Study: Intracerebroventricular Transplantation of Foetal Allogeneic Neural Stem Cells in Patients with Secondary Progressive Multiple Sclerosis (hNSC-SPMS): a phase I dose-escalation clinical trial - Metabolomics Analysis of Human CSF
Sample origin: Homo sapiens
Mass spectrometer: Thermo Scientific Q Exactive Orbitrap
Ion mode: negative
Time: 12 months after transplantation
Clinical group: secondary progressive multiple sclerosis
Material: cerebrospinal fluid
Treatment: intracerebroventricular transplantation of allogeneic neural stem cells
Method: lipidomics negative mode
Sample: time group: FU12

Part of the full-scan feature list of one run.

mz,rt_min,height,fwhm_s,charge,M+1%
191.0821,2.42,3.7e4,11,-,-
396.0694,2.44,1.3e5,4,-,-
243.0355,2.44,1.0e5,5,-,-
192.9805,2.44,8.0e4,7,-,-
430.0173,2.44,7.8e4,8,-,-
284.2675,2.44,5.5e4,12,-,-
430.6857,2.44,5.2e4,8,3,99
158.0812,2.44,2.5e4,7,-,-
598.1300,2.45,1.3e5,4,-,-
301.0409,2.45,9.0e4,7,-,-
242.0385,2.45,7.2e4,27,-,-
391.0193,2.45,7.2e4,3,-,-
638.0348,2.45,7.1e4,6,-,-
225.7569,2.45,5.3e4,7,-,-
222.3178,2.45,4.8e4,9,-,-
316.0579,2.45,4.4e4,4,-,-
159.9746,2.45,4.3e4,9,-,-
663.0567,2.46,6.0e4,5,-,-
212.1287,2.46,4.5e4,17,-,-
243.0601,2.47,1.1e5,14,-,-
554.3465,2.47,8.7e4,6,-,-
305.1975,2.47,8.6e4,9,-,-
157.0859,2.47,4.7e4,3,-,-
388.0615,2.48,1.0e5,7,-,-
473.2825,2.48,7.3e4,5,-,-
356.9969,2.48,5.5e4,3,-,-
150.9877,2.48,1.1e5,14,-,-
526.0908,2.48,6.9e4,3,-,-
259.1186,2.48,6.5e4,4,-,-
247.0440,2.48,4.5e4,3,-,-
153.0659,2.48,3.2e4,4,-,-
223.1447,2.49,7.3e4,84,-,-
239.1632,2.49,7.1e4,9,-,-
600.1090,2.49,4.9e4,3,-,-
184.0973,2.49,3.2e4,15,-,-
132.9758,2.49,2.0e4,4,-,-
333.1383,2.50,6.6e4,12,-,-
302.0057,2.50,6.2e4,20,-,-
573.0898,2.50,5.1e4,9,-,-
613.0764,2.50,1.1e5,3,1,60
327.0939,2.50,5.6e4,9,-,-
321.0623,2.51,1.3e5,14,-,-
261.0416,2.51,1.1e5,12,-,-
227.0039,2.51,1.1e5,32,-,-
253.0749,2.51,9.8e4,2,-,-
390.3125,2.51,6.1e4,10,-,-
507.0495,2.51,5.4e4,4,-,-
455.0486,2.51,4.6e4,5,-,-
171.1131,2.51,3.4e4,4,-,-
331.0528,2.52,1.3e5,11,-,-
439.0696,2.52,1.1e5,3,-,-
355.0005,2.52,5.8e4,15,-,-
235.9789,2.52,3.8e4,3,-,-
526.1104,2.54,9.9e4,6,-,-
224.6713,2.54,9.2e4,10,-,-
228.1597,2.56,1.3e5,8,-,-
511.1166,2.56,9.4e4,11,-,-
433.0287,2.56,9.2e4,13,-,-
849.2199,2.56,7.9e4,7,-,-
242.1756,2.56,7.4e4,15,-,-
375.0591,2.56,7.2e4,10,-,-
436.2061,2.58,1.2e5,10,-,-
501.0690,2.58,1.2e5,6,-,-
579.1796,2.58,1.0e5,7,-,-
208.9758,2.58,6.9e4,12,-,-
499.0718,2.60,1.2e5,11,-,-
599.0819,2.60,9.4e4,10,-,-
238.9566,2.60,6.7e4,7,-,-
407.2653,2.61,1.1e5,12,-,-
271.0129,2.61,1.0e5,10,-,-
283.0289,2.61,7.2e4,9,-,-
850.2213,2.63,8.9e4,7,-,-
433.0666,2.64,1.2e5,5,-,-
153.1022,2.64,6.9e4,9,-,-
169.0973,2.64,4.4e4,5,-,-
279.2333,2.65,7.1e4,4,-,-
181.0974,2.66,6.0e4,15,-,-
140.0705,2.67,1.1e5,29,-,-
224.3770,2.67,5.5e4,3,-,-
187.0090,2.67,5.3e4,6,-,-
531.0469,2.68,1.3e5,6,-,-
1002.2164,2.68,1.1e5,6,-,-
656.1235,2.68,8.6e4,4,-,-
317.0550,2.68,5.7e4,8,-,-
437.0257,2.69,1.3e5,8,-,-
453.0375,2.69,9.5e4,5,-,-
575.1067,2.69,9.1e4,9,-,-
274.9720,2.71,1.3e5,5,-,-
655.4218,2.71,1.0e5,9,-,-
305.9638,2.73,9.4e4,5,-,-
585.0994,2.73,8.4e4,6,-,-
429.0195,2.74,8.0e4,7,-,-
430.0175,2.75,1.2e5,6,-,-
167.0436,2.75,1.2e5,5,-,-
179.9041,2.75,1.1e5,15,-,-
333.1384,2.75,9.5e4,12,-,-
150.0662,2.75,7.8e4,18,-,-
236.9917,2.75,6.2e4,12,-,-
733.0654,2.76,1.2e5,10,-,-
659.0269,2.76,1.2e5,6,-,-
316.0575,2.76,1.1e5,15,-,-
217.0389,2.76,1.1e5,39,-,-
755.1321,2.76,1.1e5,11,-,-
159.9474,2.76,3.9e4,12,-,-
171.1017,2.76,3.9e4,8,-,-
432.0328,2.78,1.3e5,26,-,-
225.3773,2.78,1.2e5,3,-,-
431.0178,2.78,7.2e4,8,-,-
159.9747,2.78,4.7e4,7,-,-
1061.1842,2.79,1.3e5,6,-,-
418.9595,2.79,9.2e4,8,-,-
390.3129,2.79,9.0e4,13,-,-
152.0049,2.80,7.0e4,7,-,-
477.2491,2.81,9.3e4,14,-,-
185.1541,2.81,6.0e4,10,-,-
433.0114,2.82,1.3e5,40,-,-
143.0450,2.82,7.2e4,6,-,-
165.2611,2.84,7.7e4,2,-,-
149.1984,2.84,6.4e4,5,-,-
202.9869,2.84,5.6e4,16,-,-
283.1662,2.85,9.1e4,3,-,-
282.2518,2.85,6.9e4,5,-,-
984.2066,2.86,1.3e5,12,1,94
179.0556,2.87,1.3e5,8,-,-
407.2650,2.88,9.2e4,6,-,-
208.9757,2.88,5.9e4,8,-,-
530.1371,2.89,1.3e5,25,-,-
655.0904,2.89,1.2e5,6,-,-
1116.2111,2.89,1.1e5,5,-,-
526.1132,2.89,1.0e5,4,-,-
551.1476,2.89,9.6e4,12,-,-
226.9867,2.89,9.5e4,9,-,-
338.9882,2.91,1.1e5,5,-,-
673.1502,2.91,1.1e5,12,-,-
168.0400,2.91,1.1e5,9,-,-
461.8381,2.91,1.0e5,6,-,-
355.0320,2.91,8.4e4,8,-,-
149.0709,2.91,6.6e4,17,-,-
167.0437,2.93,1.2e5,9,-,-
316.0576,2.93,9.1e4,3,-,-
165.2608,2.94,1.1e5,3,-,-
313.6567,2.94,1.0e5,2,-,-
415.0926,2.94,8.3e4,9,-,-
312.4989,2.94,8.1e4,3,-,-
734.0651,2.94,7.5e4,11,-,-
149.1982,2.94,5.7e4,9,-,-
164.8185,2.95,7.4e4,12,-,-
395.0685,2.95,6.8e4,4,-,-
164.8206,2.95,5.7e4,4,-,-
239.4453,2.95,5.5e4,9,-,-
148.8183,2.95,5.3e4,3,-,-
152.0049,2.95,3.4e4,9,-,-
222.6838,2.95,1.2e5,3,-,-
823.1163,2.95,1.0e5,15,-,-
154.0864,2.95,9.3e4,51,-,-
418.3265,2.95,6.0e4,6,-,-
387.0611,2.95,5.6e4,2,-,-
311.1691,2.95,5.1e4,7,-,-
170.0813,2.95,2.9e4,5,-,-
659.0268,2.96,1.2e5,3,-,-
613.0756,2.97,7.5e4,3,-,-
339.3267,2.97,5.8e4,4,-,-
148.0758,2.97,5.7e4,40,-,-
656.0679,2.97,5.5e4,8,-,-
223.1449,2.97,5.3e4,39,-,-
151.0867,2.97,3.4e4,46,-,-
227.0287,2.97,3.1e4,9,-,-
533.1555,2.98,9.7e4,4,-,-
772.1171,2.98,6.7e4,7,-,-
534.1573,2.98,5.8e4,2,-,-
535.1537,2.98,5.3e4,3,-,-
306.9610,2.98,5.0e4,7,-,-
317.0187,2.98,3.7e4,7,-,-
822.1179,2.99,9.1e4,15,-,-
686.1164,2.99,9.0e4,16,-,-
201.9356,2.99,3.9e4,4,-,-
286.1664,2.99,3.4e4,15,-,-
161.0447,2.99,2.8e4,31,-,-
571.1119,3.00,9.6e4,8,1,58
425.2767,3.00,5.6e4,3,-,-
641.1070,3.01,6.2e4,6,-,-
806.1041,3.01,5.6e4,11,-,-
376.0431,3.01,4.5e4,5,-,-
210.1130,3.01,2.6e4,16,-,-
255.1963,3.01,2.5e4,3,-,-
390.3129,3.02,9.4e4,17,-,-
699.1491,3.02,5.2e4,7,1,54
255.0720,3.02,4.2e4,4,-,-
254.0745,3.02,4.0e4,4,-,-
1209.2446,3.02,3.1e4,7,-,-
228.9659,3.02,2.7e4,3,-,-
179.0819,3.02,2.5e4,40,-,-
274.9720,3.03,9.2e4,7,-,-
520.8324,3.03,7.8e4,5,-,-
343.0529,3.03,5.6e4,8,-,-
710.1657,3.03,5.2e4,6,-,-
681.1493,3.03,4.3e4,5,-,-
235.9791,3.03,2.8e4,4,-,-
589.0701,3.04,1.2e5,6,-,-
551.1110,3.04,1.1e5,11,-,-
